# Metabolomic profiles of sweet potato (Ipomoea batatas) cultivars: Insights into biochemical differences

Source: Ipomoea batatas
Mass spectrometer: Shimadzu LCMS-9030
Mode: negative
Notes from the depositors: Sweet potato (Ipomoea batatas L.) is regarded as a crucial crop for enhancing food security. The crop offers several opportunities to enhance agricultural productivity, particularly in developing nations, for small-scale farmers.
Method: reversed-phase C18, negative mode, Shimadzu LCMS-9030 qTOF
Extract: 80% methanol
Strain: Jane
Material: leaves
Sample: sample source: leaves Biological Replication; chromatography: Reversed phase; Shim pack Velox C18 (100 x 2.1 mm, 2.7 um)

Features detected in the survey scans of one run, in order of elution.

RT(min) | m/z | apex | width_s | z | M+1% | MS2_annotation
6.50 | 559.314 | 7.0e5 | 12 | 1 | 57 |
6.50 | 513.308 | 4.5e4 | 10 | 1 | 32 |
6.50 | 611.285 | 1.3e4 | 11 | 1 | 35 |
6.50 | 559.526 | 7.9e3 | 4 | - | - |
6.50 | 559.656 | 7.5e3 | 6 | - | - |
6.50 | 559.982 | 7.0e3 | 5 | - | - |
6.50 | 559.811 | 6.9e3 | 6 | 3 | 83 |
6.50 | 559.952 | 6.7e3 | 5 | - | - |
6.50 | 559.694 | 6.4e3 | 5 | 2 | 99 |
6.50 | 560.111 | 5.7e3 | 6 | 2 | 69 |
6.50 | 559.585 | 4.9e3 | 1 | - | - |
6.50 | 560.224 | 4.7e3 | 5 | 3 | 96 |
6.50 | 560.810 | 4.6e3 | 10 | 1 | 41 |
6.51 | 549.285 | 1.7e5 | 10 | 1 | 29 |
6.51 | 502.295 | 1.5e4 | 7 | 1 | 42 | C25H45NO7P-
6.51 | 559.929 | 7.1e3 | 6 | - | - |
6.51 | 560.278 | 6.5e3 | 5 | 3 | 61 |
6.51 | 560.058 | 5.9e3 | 5 | 2 | 77 |
6.51 | 560.165 | 5.8e3 | 6 | 3 | 89 |
6.51 | 561.035 | 4.9e3 | 7 | - | - |
6.52 | 560.033 | 7.7e3 | 4 | - | - |
6.52 | 553.289 | 4.5e3 | 10 | 1 | 49 |
6.53 | 115.920 | 5.3e3 | 16 | - | - |
6.53 | 559.782 | 4.8e3 | 6 | - | - |
6.54 | 559.874 | 4.8e3 | 6 | - | - |
6.54 | 560.450 | 4.9e3 | 12 | - | - |
6.54 | 560.870 | 4.6e3 | 10 | - | - |
6.54 | 474.263 | 4.8e4 | 6 | 1 | 26 | LPE 18:3, C23H42NO7P [M-H]-
6.54 | 687.232 | 1.1e4 | 6 | 1 | 56 |
6.54 | 564.323 | 4.3e3 | 6 | - | - |
6.56 | 791.370 | 6.7e3 | 5 | 1 | 43 |
6.57 | 723.382 | 1.4e5 | 5 | 1 | 37 |
6.57 | 677.376 | 1.9e4 | 5 | 1 | 39 |
6.57 | 810.331 | 5.1e3 | 5 | - | - |
6.57 | 713.352 | 2.2e4 | 6 | 1 | 41 |
6.57 | 562.317 | 6.2e4 | 8 | 1 | 28 |
6.58 | 518.253 | 3.4e4 | 6 | 1 | 31 | C24H41NO9P-
6.58 | 795.312 | 7.3e3 | 5 | - | - |
6.58 | 823.435 | 4.6e3 | 6 | - | - |
6.58 | 809.328 | 9.5e3 | 5 | - | - |
6.61 | 130.944 | 5.7e3 | 11 | - | - |
6.62 | 631.243 | 4.6e3 | 5 | - | - |
6.63 | 645.257 | 2.6e4 | 21 | 1 | 36 |
6.63 | 503.243 | 5.6e3 | 6 | 1 | 30 |
6.64 | 613.233 | 2.7e4 | 4 | 1 | 41 |
6.65 | 577.046 | 8.8e3 | 2 | - | - |
6.66 | 577.866 | 9.3e3 | 15 | - | - |
6.67 | 579.160 | 6.6e3 | 3 | - | - |
6.67 | 579.393 | 6.6e3 | 16 | - | - |
6.67 | 579.911 | 4.8e3 | 12 | - | - |
6.68 | 693.199 | 1.6e4 | 9 | 1 | 42 |
6.68 | 577.974 | 1.2e4 | 9 | - | - |
6.68 | 578.221 | 1.0e4 | 16 | - | - |
6.69 | 578.871 | 9.1e3 | 9 | - | - |
6.69 | 578.506 | 8.3e3 | 15 | - | - |
6.69 | 577.716 | 6.8e3 | 16 | - | - |
6.70 | 578.732 | 6.5e3 | 15 | - | - |
6.70 | 297.153 | 5.8e3 | 9 | - | - |
6.70 | 579.202 | 4.5e3 | 6 | 2 | 57 |
6.70 | 579.973 | 4.4e3 | 14 | 2 | 78 |
6.70 | 677.195 | 3.3e4 | 7 | - | - |
6.70 | 578.760 | 6.5e3 | 10 | - | - |
6.70 | 578.478 | 6.3e3 | 16 | - | - |
6.70 | 578.564 | 6.3e3 | 4 | - | - |
6.70 | 578.655 | 6.3e3 | 2 | - | - |
6.70 | 577.835 | 1.3e4 | 7 | 3 | 121 |
6.70 | 577.806 | 1.2e4 | 15 | - | - |
6.70 | 577.579 | 1.1e4 | 15 | 3 | 129 |
6.70 | 579.021 | 8.7e3 | 8 | 1 | 48 |
6.70 | 577.543 | 8.5e3 | 13 | - | - |
6.70 | 578.788 | 8.2e3 | 12 | - | - |
6.70 | 578.931 | 8.2e3 | 6 | 1 | 52 |
6.70 | 579.163 | 8.2e3 | 6 | 1 | 29 |
6.71 | 577.691 | 1.3e4 | 10 | 3 | 99 |
6.71 | 579.879 | 5.2e3 | 5 | - | - |
6.71 | 578.851 | 4.9e3 | 11 | - | - |
6.71 | 577.271 | 7.9e5 | 21 | - | - |
6.71 | 578.274 | 5.3e5 | 17 | 1 | 42 |
6.71 | 577.947 | 1.4e4 | 8 | 2 | 85 |
6.71 | 578.991 | 1.3e4 | 1 | - | - |
6.71 | 577.999 | 1.2e4 | 15 | - | - |
6.72 | 678.198 | 1.4e4 | 7 | 1 | 56 |
6.72 | 578.052 | 1.3e4 | 9 | 1 | 55 |
6.72 | 577.776 | 1.2e4 | 15 | 3 | 99 |
6.72 | 577.745 | 1.2e4 | 9 | - | - |
6.72 | 578.903 | 8.2e3 | 14 | - | - |
6.72 | 578.701 | 7.4e3 | 15 | - | - |
6.72 | 577.657 | 9.7e3 | 14 | - | - |
6.72 | 579.444 | 5.8e3 | 15 | - | - |
6.72 | 580.003 | 4.4e3 | 12 | - | - |
6.72 | 577.894 | 1.3e4 | 14 | - | - |
6.72 | 579.127 | 1.0e4 | 6 | 1 | 35 |
6.73 | 577.485 | 1.1e4 | 16 | - | - |
6.73 | 579.476 | 4.6e3 | 16 | - | - |
6.73 | 593.274 | 1.5e5 | 12 | - | - | LPI 18:3, C27H47O12P [M-H]-
6.73 | 577.619 | 1.1e4 | 13 | 1 | 57 |
6.73 | 578.961 | 9.8e3 | 2 | - | - |
6.74 | 578.823 | 1.0e4 | 10 | - | - |
6.74 | 579.868 | 5.1e3 | 3 | 1 | 31 |
6.74 | 629.228 | 5.6e3 | 6 | 1 | 42 |
6.75 | 594.278 | 4.5e4 | 12 | 1 | 25 |
6.76 | 593.422 | 6.3e3 | 7 | - | - |
6.77 | 529.303 | 1.9e4 | 6 | 1 | 33 | C27H45O10-
6.81 | 578.934 | 5.2e3 | 10 | - | - |
6.82 | 593.411 | 4.6e3 | 2 | - | - |
6.82 | 561.329 | 5.0e4 | 6 | - | - |
6.82 | 579.166 | 9.1e3 | 1 | - | - |
6.83 | 553.270 | 1.9e4 | 16 | 1 | 33 |
6.84 | 579.417 | 4.6e3 | 8 | - | - |
6.84 | 574.189 | 9.9e3 | 7 | 1 | 47 |
6.84 | 579.193 | 6.1e3 | 2 | - | - |
6.86 | 577.136 | 3.4e4 | 5 | - | - |
6.86 | 503.243 | 5.1e3 | 9 | 1 | 26 |
6.87 | 474.263 | 3.9e4 | 9 | 1 | 27 |
6.88 | 578.395 | 6.1e3 | 9 | - | - |
6.88 | 577.147 | 5.6e4 | 3 | - | - |
6.88 | 699.382 | 4.4e4 | 6 | 1 | 36 |
6.88 | 476.279 | 4.0e4 | 7 | 1 | 26 | LPE 18:2, C23H44NO7P [M-H]-
6.88 | 653.377 | 6.6e3 | 6 | 1 | 42 |
6.89 | 785.329 | 4.8e3 | 6 | - | - |
6.89 | 576.202 | 5.4e3 | 8 | - | - |
6.92 | 505.304 | 1.9e4 | 7 | - | - |
6.93 | 506.307 | 5.9e3 | 7 | - | - |
6.94 | 521.273 | 1.3e4 | 15 | - | - |
6.94 | 593.274 | 1.5e5 | 8 | - | - | LPI 18:3, C27H47O12P [M-H]-
6.94 | 505.258 | 2.1e4 | 8 | 1 | 28 |
6.95 | 551.300 | 7.4e3 | 7 | - | - |
6.95 | 594.278 | 4.4e4 | 8 | 1 | 24 |
6.97 | 520.269 | 4.4e4 | 16 | - | - | C24H43NO9P-
6.98 | 593.422 | 5.8e3 | 1 | - | - |
7.00 | 444.224 | 7.5e3 | 12 | - | - |
7.00 | 578.428 | 5.1e3 | 2 | - | - |
7.00 | 504.311 | 1.4e4 | 10 | - | - | C25H47NO7P-
7.00 | 661.262 | 4.6e3 | 9 | - | - |
7.01 | 443.221 | 3.3e4 | 12 | - | - | C22H36O7P-
7.01 | 577.416 | 4.9e3 | 3 | - | - |
7.02 | 431.221 | 6.2e4 | 11 | 1 | 24 |
7.04 | 725.398 | 7.6e3 | 6 | 1 | 40 |
7.05 | 353.201 | 5.8e3 | 7 | - | - |
7.06 | 419.221 | 4.9e3 | 8 | - | - |
7.07 | 636.262 | 7.0e3 | 7 | 1 | 42 |
7.08 | 564.332 | 8.5e4 | 7 | 1 | 31 | LPC 18:2, C26H50NO7P [M+HCOO]-
7.09 | 554.303 | 6.5e3 | 7 | 1 | 25 |
7.09 | 632.320 | 5.0e3 | 7 | - | - |
7.13 | 537.329 | 1.3e4 | 6 | 1 | 34 |
7.15 | 579.183 | 5.0e3 | 2 | - | - |
7.16 | 581.288 | 2.4e4 | 10 | - | - |
7.16 | 695.215 | 5.7e3 | 8 | 1 | 43 |
7.17 | 579.161 | 1.1e4 | 3 | - | - |
7.17 | 598.299 | 4.4e3 | 9 | - | - |
7.18 | 595.290 | 3.4e5 | 10 | - | - | LPI 18:2, C27H49O12P [M-H]-
7.19 | 311.169 | 2.1e4 | 15 | 1 | 23 | C17H27O3S-
7.19 | 596.293 | 1.0e5 | 10 | 1 | 23 |
7.20 | 664.281 | 4.6e3 | 10 | 1 | 32 |
7.22 | 663.278 | 1.4e4 | 9 | - | - |
7.22 | 595.162 | 6.6e3 | 3 | - | - |
7.23 | 580.429 | 4.4e3 | 2 | - | - |
7.24 | 595.172 | 4.6e3 | 4 | - | - |
7.24 | 582.289 | 6.0e3 | 10 | 1 | 29 |
7.25 | 579.286 | 2.2e5 | 10 | 1 | 31 |
7.25 | 595.465 | 5.6e3 | 2 | 2 | 43 |
7.25 | 647.273 | 9.4e3 | 10 | 1 | 34 |
7.25 | 596.446 | 4.4e3 | 2 | - | - |
7.28 | 595.439 | 7.5e3 | 2 | - | - |
7.28 | 396.117 | 7.1e3 | 3 | 1 | 42 |
7.29 | 638.366 | 6.1e3 | 3 | 1 | 55 |
7.29 | 115.920 | 5.3e3 | 29 | - | - |
7.29 | 507.274 | 2.3e4 | 7 | 1 | 27 |
7.29 | 421.228 | 5.2e3 | 8 | 1 | 26 |
7.30 | 476.279 | 1.1e5 | 7 | 1 | 27 | C23H43NO7P-
7.30 | 513.225 | 1.8e4 | 6 | 1 | 28 | C23H39NaO9P-
7.30 | 377.143 | 1.6e4 | 5 | 1 | 34 |
7.31 | 576.205 | 1.2e4 | 7 | - | - |
7.31 | 579.190 | 4.7e3 | 8 | 1 | 46 |
7.31 | 433.237 | 5.1e4 | 8 | 1 | 24 |
7.31 | 277.154 | 2.0e4 | 8 | - | - |
7.31 | 445.834 | 5.8e3 | 7 | - | - |
7.31 | 445.730 | 5.7e3 | 8 | - | - |
7.31 | 528.159 | 4.8e3 | 7 | - | - |
7.32 | 447.243 | 4.8e4 | 11 | 1 | 14 |
7.32 | 277.218 | 1.5e4 | 9 | - | - |
7.32 | 913.464 | 9.3e3 | 5 | 1 | 48 |
7.32 | 445.786 | 6.8e3 | 8 | - | - |
7.32 | 445.709 | 6.5e3 | 8 | - | - |
7.32 | 293.180 | 6.4e3 | 8 | 1 | 21 |
7.32 | 577.207 | 5.2e3 | 7 | - | - |
7.32 | 445.806 | 5.1e3 | 5 | - | - |
7.33 | 893.488 | 5.6e3 | 6 | - | - |
7.33 | 445.237 | 6.6e5 | 18 | 1 | 42 | C22H38O7P-
7.33 | 949.485 | 8.7e3 | 5 | 1 | 53 |
7.33 | 445.511 | 6.8e3 | 8 | - | - |
7.33 | 446.023 | 4.7e3 | 9 | 2 | 67 |
7.33 | 446.070 | 4.5e3 | 2 | 2 | 81 |
7.33 | 445.948 | 4.4e3 | 8 | 2 | 36 |
7.33 | 481.258 | 4.7e5 | 9 | 1 | 26 | LPG 16:1, C22H43O9P [M-H]-
7.33 | 445.998 | 5.1e3 | 4 | 2 | 70 |
7.33 | 446.373 | 5.1e3 | 8 | 1 | 29 |
7.33 | 446.200 | 5.0e3 | 10 | 1 | 42 |
7.33 | 445.654 | 4.7e3 | 9 | - | - |
7.34 | 545.162 | 1.0e5 | 10 | 1 | 36 |
